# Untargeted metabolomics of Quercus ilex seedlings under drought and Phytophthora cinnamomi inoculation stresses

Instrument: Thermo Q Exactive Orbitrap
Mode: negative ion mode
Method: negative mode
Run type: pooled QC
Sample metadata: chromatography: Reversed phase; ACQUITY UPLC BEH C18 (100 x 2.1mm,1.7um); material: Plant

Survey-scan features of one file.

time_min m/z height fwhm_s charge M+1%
8.78 955.139 9.1e5 3 1 60
8.78 845.170 7.4e5 4 - -
8.78 511.254 7.2e5 3 - -
8.79 645.274 1.2e6 4 1 33
8.82 243.160 9.3e5 3 - -
8.82 187.134 5.5e5 3 - -
8.83 194.082 2.0e6 4 - -
8.83 827.443 1.3e6 3 - -
8.83 575.270 9.7e5 4 1 38
8.83 587.249 7.9e5 4 - -
8.83 308.075 7.0e5 3 - -
8.86 549.255 1.2e6 3 1 24
8.87 389.291 4.3e6 6 1 22
8.87 144.923 2.8e6 10 - -
8.87 313.238 1.1e6 4 1 28
8.87 98.939 1.1e6 87 - -
8.88 115.920 5.0e6 19 - -
8.88 695.401 2.2e6 3 1 43
8.88 456.219 1.7e6 3 1 18
8.88 99.926 1.1e6 34 - -
8.88 316.896 8.0e5 78 - -
8.88 763.388 7.8e5 3 1 40
8.88 116.921 7.4e5 41 - -
8.90 391.306 2.9e6 6 1 23
8.90 117.929 2.6e6 15 - -
8.90 827.443 2.2e6 7 1 47
8.90 131.944 1.9e6 16 - -
8.90 543.281 8.0e5 5 - -
8.90 132.923 6.3e5 55 - -
8.90 458.889 5.7e5 54 - -
8.91 459.202 1.1e6 3 1 27
8.91 128.950 9.1e5 89 - -
8.91 384.884 6.8e5 55 - -
8.91 118.927 6.7e5 75 - -
8.91 895.432 5.3e5 10 1 49
8.91 656.884 5.3e5 80 - -
8.92 445.244 1.9e6 4 1 28
8.94 907.431 1.9e6 3 1 54
8.95 112.982 2.9e6 15 - -
8.95 78.959 1.9e6 8 - -
8.95 131.944 1.6e6 8 - -
8.96 395.243 8.3e5 3 - -
8.96 579.302 6.1e5 4 - -
8.96 509.236 5.6e5 3 - -
8.98 389.291 4.6e6 5 1 22
8.98 335.222 1.5e6 3 1 28
8.98 317.142 1.2e6 3 - -
8.98 543.281 9.3e5 3 1 38
8.99 154.973 4.2e6 19 - -
8.99 927.405 1.9e6 4 1 54
8.99 893.430 1.9e6 4 1 43
8.99 977.433 1.9e6 4 1 50
8.99 457.278 1.3e6 3 - -
8.99 831.430 8.3e5 4 1 52
8.99 695.401 7.7e5 4 1 44
8.99 961.418 7.6e5 4 1 44
8.99 558.326 7.2e5 3 - -
8.99 913.389 6.6e5 4 1 74
8.99 113.153 5.7e5 11 - -
8.99 204.970 5.7e5 18 - -
8.99 93.610 5.4e5 7 - -
9.01 331.249 1.5e6 3 - -
9.02 266.919 2.2e6 94 - -
9.03 144.923 2.3e6 7 - -
9.03 412.966 1.4e6 3 - -
9.03 368.976 7.0e5 3 - -
9.05 907.431 1.2e6 4 1 46
9.06 839.443 4.4e6 6 1 47
9.07 530.270 4.0e6 3 - -
9.07 693.385 2.9e6 4 1 46
9.07 446.267 2.4e6 3 1 28
9.07 293.049 1.7e6 7 1 9
9.07 893.430 1.3e6 4 1 48
9.07 761.372 1.3e6 3 - -
9.07 384.267 1.1e6 4 1 20
9.07 93.499 1.1e6 4 - -
9.07 93.497 9.8e5 5 - -
9.07 462.283 9.2e5 4 - -
9.07 978.437 7.0e5 4 - -
9.07 548.229 6.4e5 3 - -
9.07 466.226 5.1e5 3 - -
9.09 112.981 2.8e6 5 - -
9.09 627.263 2.5e6 5 1 35
9.09 562.295 1.0e6 7 1 23
9.09 208.098 6.4e5 3 - -
9.09 513.268 5.4e5 5 - -
9.09 831.430 4.8e5 4 - -
9.10 248.974 7.3e5 82 - -
9.10 535.348 5.8e5 6 1 25
9.13 679.406 4.4e6 4 1 45
9.13 747.395 3.7e6 4 1 38
9.13 144.923 2.3e6 5 - -
9.13 677.390 5.5e5 3 - -
9.13 313.238 5.1e5 5 - -
9.14 781.347 1.2e6 4 - -
9.14 765.352 1.1e6 3 - -
9.14 831.376 7.8e5 2 1 51
9.14 685.371 4.9e5 7 - -
9.16 117.929 2.3e6 11 - -
9.16 339.254 8.4e5 4 - -
